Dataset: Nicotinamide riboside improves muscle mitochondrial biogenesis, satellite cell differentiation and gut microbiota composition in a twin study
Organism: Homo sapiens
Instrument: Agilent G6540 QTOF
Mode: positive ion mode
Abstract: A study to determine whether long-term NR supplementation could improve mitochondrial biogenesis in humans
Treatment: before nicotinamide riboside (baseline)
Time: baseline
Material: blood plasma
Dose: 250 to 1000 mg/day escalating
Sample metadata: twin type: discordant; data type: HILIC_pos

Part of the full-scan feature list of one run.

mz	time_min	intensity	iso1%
302.195	1.56	4.0e2	-
175.002	1.56	4.0e2	-
395.357	1.57	1.3e3	-
935.611	1.57	1.3e3	-
226.181	1.57	9.5e2	-
146.060	1.57	8.0e2	-
346.134	1.57	6.1e2	-
279.159	1.57	5.3e2	-
229.198	1.57	4.8e2	-
675.547	1.57	4.4e2	-
227.174	1.58	1.7e3	-
506.263	1.58	1.4e3	-
282.280	1.58	7.1e2	-
602.152	1.58	6.8e2	-
429.338	1.58	4.5e2	-
157.169	1.58	4.1e2	-
434.202	1.59	8.5e2	-
469.389	1.59	7.3e2	-
381.340	1.59	6.7e2	-
146.027	1.59	6.7e2	-
136.050	1.59	6.0e2	-
450.301	1.59	5.4e2	-
257.223	1.59	4.6e2	-
285.299	1.60	8.1e2	-
319.285	1.60	4.0e2	-
172.098	1.61	6.8e2	-
312.157	1.61	6.7e2	-
322.285	1.61	5.9e2	-
337.143	1.62	1.2e3	-
540.363	1.62	5.5e2	-
257.148	1.62	5.1e2	-
111.091	1.62	4.8e2	-
466.293	1.63	1.2e3	-
239.150	1.63	1.0e3	-
585.228	1.63	8.1e2	47
181.133	1.63	6.4e2	-
440.381	1.63	4.1e2	-
59.073	1.64	1.2e3	-
454.328	1.64	9.8e2	-
109.076	1.64	6.7e2	-
223.218	1.64	5.2e2	-
242.222	1.64	4.9e2	-
280.240	1.65	6.2e2	-
193.155	1.65	5.2e2	-
738.525	1.65	4.5e2	-
780.553	1.65	4.5e2	-
58.065	1.66	9.2e2	-
182.986	1.66	6.1e2	-
333.300	1.66	6.0e2	-
114.088	1.67	8.0e2	-
300.201	1.67	5.6e2	-
181.169	1.67	4.3e2	-
466.329	1.68	1.8e3	40
601.470	1.68	6.1e2	-
378.329	1.68	5.6e2	-
156.113	1.68	5.1e2	-
256.173	1.68	4.7e2	-
311.314	1.69	9.4e2	-
157.133	1.69	8.2e2	-
145.985	1.69	7.2e2	-
242.225	1.69	6.4e2	-
356.075	1.69	4.4e2	-
363.311	1.70	9.2e2	-
199.133	1.70	5.9e2	-
119.089	1.70	4.9e2	-
289.293	1.70	3.9e2	-
132.066	1.71	8.1e2	-
777.694	1.71	4.4e2	-
208.135	1.71	4.0e2	-
464.312	1.72	1.1e3	27
154.073	1.72	8.2e2	-
545.344	1.72	5.0e2	-
346.131	1.72	4.0e2	-
59.060	1.72	3.9e2	-
440.278	1.73	1.5e3	-
139.123	1.73	1.5e3	-
702.536	1.73	6.8e2	-
428.384	1.73	6.1e2	-
542.427	1.73	5.2e2	-
316.320	1.74	7.9e2	-
351.329	1.74	7.6e2	-
548.273	1.74	7.0e2	-
365.347	1.74	4.5e2	-
277.197	1.74	4.4e2	-
364.143	1.75	5.0e2	-
174.126	1.75	4.0e2	-
358.094	1.76	7.9e2	-
534.313	1.76	6.6e2	-
309.298	1.76	5.3e2	-
251.184	1.76	4.8e2	-
90.935	1.76	3.9e2	-
220.121	1.77	1.4e3	-
319.284	1.77	4.0e2	-
234.099	1.77	3.8e2	-
524.274	1.78	8.5e2	-
513.337	1.78	6.9e2	-
333.301	1.78	5.2e2	-
462.261	1.78	4.7e2	-
482.325	1.79	1.5e3	41
504.308	1.79	6.1e2	-
391.340	1.79	5.8e2	-
708.503	1.79	5.3e2	-
460.280	1.79	4.7e2	-
300.204	1.79	4.4e2	-
396.332	1.79	4.1e2	-
395.360	1.80	1.1e3	-
391.285	1.80	7.4e2	-
226.181	1.80	7.3e2	-
283.174	1.80	5.7e2	-
480.309	1.81	2.0e3	-
339.345	1.81	1.7e3	-
257.222	1.81	6.1e2	-
290.284	1.81	5.6e2	-
410.349	1.81	5.3e2	-
229.200	1.82	6.4e2	-
211.143	1.82	5.5e2	-
162.127	1.82	5.1e2	-
172.097	1.82	4.7e2	-
153.138	1.82	4.6e2	-
585.258	1.82	4.2e2	-
484.383	1.82	4.1e2	-
372.271	1.82	3.9e2	-
226.083	1.83	1.6e3	-
526.267	1.83	9.3e2	-
203.064	1.83	7.0e2	-
359.126	1.83	6.9e2	-
199.128	1.83	6.7e2	-
322.283	1.83	5.8e2	-
148.112	1.83	5.2e2	-
746.563	1.83	4.2e2	-
115.070	1.84	5.1e2	-
262.252	1.85	6.6e2	-
612.322	1.85	4.9e2	-
196.125	1.85	4.0e2	-
463.236	1.85	4.0e2	-
378.324	1.86	5.2e2	-
237.234	1.86	5.2e2	-
127.086	1.86	5.1e2	-
180.090	1.86	4.7e2	-
107.070	1.86	4.3e2	-
304.209	1.86	3.9e2	-
122.054	1.87	8.8e2	-
500.275	1.87	8.8e2	-
260.069	1.87	8.1e2	-
266.222	1.87	6.1e2	-
322.288	1.87	5.9e2	-
365.342	1.87	4.9e2	-
244.191	1.88	1.3e3	-
229.197	1.88	5.6e2	-
385.350	1.88	4.9e2	-
532.439	1.88	4.1e2	-
111.091	1.88	4.0e2	-
311.314	1.89	1.1e3	-
234.097	1.89	5.5e2	-
178.158	1.89	4.6e2	-
199.083	1.90	1.1e3	-
100.050	1.90	8.1e2	-
538.349	1.90	6.5e2	-
139.051	1.90	6.1e2	-
213.196	1.90	5.7e2	-
541.366	1.90	4.5e2	-
334.305	1.90	4.5e2	-
422.347	1.90	3.8e2	-
227.174	1.91	1.5e3	-
494.808	1.91	7.1e2	-
195.150	1.91	6.1e2	-
243.207	1.91	5.7e2	-
528.433	1.91	4.5e2	-
428.379	1.91	4.5e2	-
143.154	1.91	4.1e2	-
115.085	1.91	4.0e2	-
476.277	1.92	6.7e2	-
289.291	1.92	5.2e2	-
172.956	1.92	5.0e2	-
142.097	1.92	4.8e2	-
325.204	1.92	4.4e2	-
626.300	1.93	1.1e3	-
226.179	1.93	1.1e3	-
381.340	1.93	7.3e2	-
290.282	1.93	3.9e2	-
391.282	1.94	5.9e2	-
665.460	1.95	5.1e2	-
384.347	1.96	1.4e3	-
313.155	1.96	1.2e3	-
192.105	1.96	9.4e2	-
112.039	1.96	5.9e2	-
538.538	1.96	5.7e2	-
354.338	1.96	4.0e2	-
199.130	1.97	8.6e2	-
133.043	1.97	7.8e2	-
604.384	1.97	6.9e2	-
206.115	1.97	6.7e2	-
564.247	1.97	6.7e2	-
145.077	1.97	4.5e2	-
340.352	1.97	4.4e2	-
746.564	1.97	4.2e2	-
369.345	1.97	4.0e2	-
615.181	1.97	3.8e2	-
276.196	1.98	1.3e3	-
235.121	1.98	8.9e2	-
136.049	1.98	7.3e2	-
242.222	1.98	6.2e2	-
214.180	1.98	5.2e2	-
1051.573	1.98	4.3e2	-
211.141	1.98	4.1e2	-
105.954	1.99	1.4e3	-
391.287	1.99	7.4e2	-
440.354	1.99	4.4e2	-
386.124	1.99	4.1e2	-
352.166	2.00	1.5e3	-
309.299	2.00	6.8e2	-
659.512	2.00	4.6e2	-
319.283	2.00	4.5e2	-
592.185	2.00	4.3e2	-
540.243	2.00	4.0e2	-
313.328	2.00	4.0e2	-
243.134	2.02	1.0e3	-
176.103	2.02	8.6e2	-
174.124	2.02	7.3e2	-
546.254	2.02	5.6e2	-
336.320	2.03	1.0e3	-
422.347	2.03	5.2e2	-
169.132	2.03	4.7e2	-
591.183	2.03	4.4e2	-
534.317	2.04	1.5e3	22
454.374	2.04	7.3e2	-
602.269	2.04	5.0e2	-
176.144	2.05	5.1e2	-
115.086	2.05	4.7e2	-
133.076	2.05	4.0e2	-
761.583	2.05	4.0e2	-
672.290	2.06	1.0e3	-
406.201	2.06	4.2e2	-
601.263	2.07	9.3e2	-
180.102	2.07	8.4e2	-
89.060	2.07	6.0e2	-
199.180	2.07	4.1e2	-
378.178	2.09	1.0e3	-
136.075	2.09	6.1e2	-
157.170	2.09	4.8e2	-
129.067	2.09	4.8e2	-
213.144	2.09	3.9e2	-
542.427	2.09	3.9e2	-
248.092	2.10	1.7e3	-
296.162	2.10	8.7e2	-
147.077	2.10	8.1e2	-
247.107	2.10	7.9e2	-
301.139	2.10	7.1e2	-
158.963	2.10	6.3e2	-
224.130	2.10	5.9e2	-
322.285	2.10	4.9e2	-
84.044	2.10	4.6e2	-
290.285	2.10	4.3e2	-
148.043	2.11	1.1e3	-
440.381	2.11	5.6e2	-
536.333	2.11	5.1e2	-
111.055	2.11	4.2e2	-
391.283	2.12	7.4e2	-
257.222	2.12	5.4e2	-
86.096	2.12	4.1e2	-
147.983	2.12	3.9e2	-
126.066	2.13	7.8e2	-
468.308	2.13	6.6e2	-
131.162	2.13	5.9e2	-
289.294	2.13	4.1e2	-
485.361	2.13	4.1e2	-
300.154	2.14	4.5e2	-
924.014	2.14	4.2e2	-
378.324	2.15	8.2e2	-
210.161	2.15	6.2e2	-
243.132	2.15	5.7e2	-
525.373	2.15	5.3e2	-
347.314	2.15	5.3e2	-
440.357	2.15	4.4e2	-
298.115	2.16	1.6e3	-
955.580	2.16	8.7e2	51
428.385	2.16	5.7e2	-
365.345	2.16	5.5e2	-
567.180	2.16	5.5e2	-
139.049	2.16	5.0e2	-
568.188	2.16	4.3e2	-
577.209	2.16	3.9e2	-
357.687	2.17	1.0e3	-
522.259	2.17	8.3e2	-
516.249	2.17	8.0e2	-
372.274	2.17	6.3e2	-
251.157	2.17	4.6e2	-
111.091	2.17	4.3e2	-
697.339	2.18	1.3e3	46
119.088	2.18	5.5e2	-
172.134	2.18	4.8e2	-
325.201	2.18	4.7e2	-
172.097	2.18	4.6e2	-
257.224	2.18	4.5e2	-
245.188	2.19	1.2e3	-
168.123	2.19	8.8e2	-
144.102	2.19	8.4e2	-
524.371	2.19	8.4e2	-
931.579	2.19	4.9e2	-
150.126	2.19	4.8e2	-
359.124	2.20	6.9e2	-
565.568	2.20	6.8e2	-
453.349	2.20	5.0e2	-
256.176	2.20	4.9e2	-
136.051	2.20	3.9e2	-
227.176	2.21	1.3e3	-
453.396	2.21	1.0e3	-
262.253	2.21	7.7e2	-
234.222	2.21	5.7e2	-
318.182	2.21	5.2e2	-
492.250	2.21	5.2e2	-
344.227	2.21	4.7e2	-
675.676	2.21	4.5e2	-
336.313	2.22	1.1e3	-
354.337	2.22	4.8e2	-
382.379	2.23	8.0e2	-
498.257	2.23	6.7e2	-
154.097	2.23	6.7e2	-
280.241	2.23	5.1e2	-
283.176	2.24	6.7e2	-
251.185	2.24	4.8e2	-
364.140	2.24	4.4e2	-
518.321	2.24	4.2e2	-
195.149	2.25	5.1e2	-
234.097	2.25	4.9e2	-
59.060	2.25	4.0e2	-
271.093	2.26	1.0e3	-
159.066	2.26	7.0e2	-
452.276	2.26	6.4e2	-
85.028	2.26	5.0e2	-
312.159	2.26	4.7e2	-
300.203	2.26	4.7e2	-
213.141	2.27	5.0e2	-
119.090	2.27	4.0e2	-
296.149	2.28	1.8e3	-
90.091	2.28	8.1e2	-
266.223	2.28	7.4e2	-
282.279	2.28	6.9e2	-
195.185	2.28	5.3e2	-
218.077	2.28	4.3e2	-
309.297	2.29	5.2e2	-
299.138	2.29	4.1e2	-
746.560	2.29	3.9e2	-
484.393	2.29	3.9e2	-
237.232	2.30	6.0e2	-
708.500	2.30	5.7e2	-
385.349	2.30	5.2e2	-
336.317	2.31	9.4e2	-
300.206	2.31	5.3e2	-
90.935	2.31	4.5e2	-
182.985	2.32	5.1e2	-
203.064	2.33	7.8e2	-
382.376	2.33	6.9e2	-
239.148	2.33	6.5e2	-
302.197	2.33	5.3e2	-
222.113	2.33	4.7e2	-
229.198	2.33	4.5e2	-
198.159	2.33	4.4e2	-
210.160	2.33	4.0e2	-
428.381	2.34	6.9e2	-
226.181	2.34	6.4e2	-
171.150	2.35	6.3e2	-
257.222	2.35	5.3e2	-
214.182	2.35	4.4e2	-
125.089	2.35	4.2e2	-
422.346	2.35	3.8e2	-
484.304	2.36	6.1e2	-
172.098	2.36	5.4e2	-
109.076	2.37	6.2e2	-
272.231	2.37	5.5e2	-
354.338	2.37	5.1e2	-
213.196	2.38	7.2e2	-
211.144	2.38	5.4e2	-
290.285	2.38	4.2e2	-
129.102	2.39	1.2e3	-
369.348	2.39	5.0e2	-
470.811	2.39	4.6e2	-
89.060	2.39	4.0e2	-
193.143	2.40	5.5e2	-
256.265	2.41	3.9e2	-
155.081	2.42	9.6e2	-
396.358	2.42	5.8e2	-
316.320	2.43	5.9e2	-
277.198	2.43	5.9e2	-
585.476	2.43	4.3e2	-
440.387	2.43	4.0e2	-
145.985	2.44	6.4e2	-
250.178	2.44	4.2e2	-
372.346	2.44	4.0e2	-
304.129	2.45	6.0e2	-
257.225	2.45	5.4e2	-
156.113	2.45	5.4e2	-
141.958	2.45	4.4e2	-
227.171	2.46	1.0e3	-
604.386	2.46	7.0e2	-
146.117	2.46	6.3e2	-
326.146	2.47	1.0e3	-
391.342	2.47	7.7e2	-
199.130	2.47	7.7e2	-
364.307	2.47	4.9e2	-
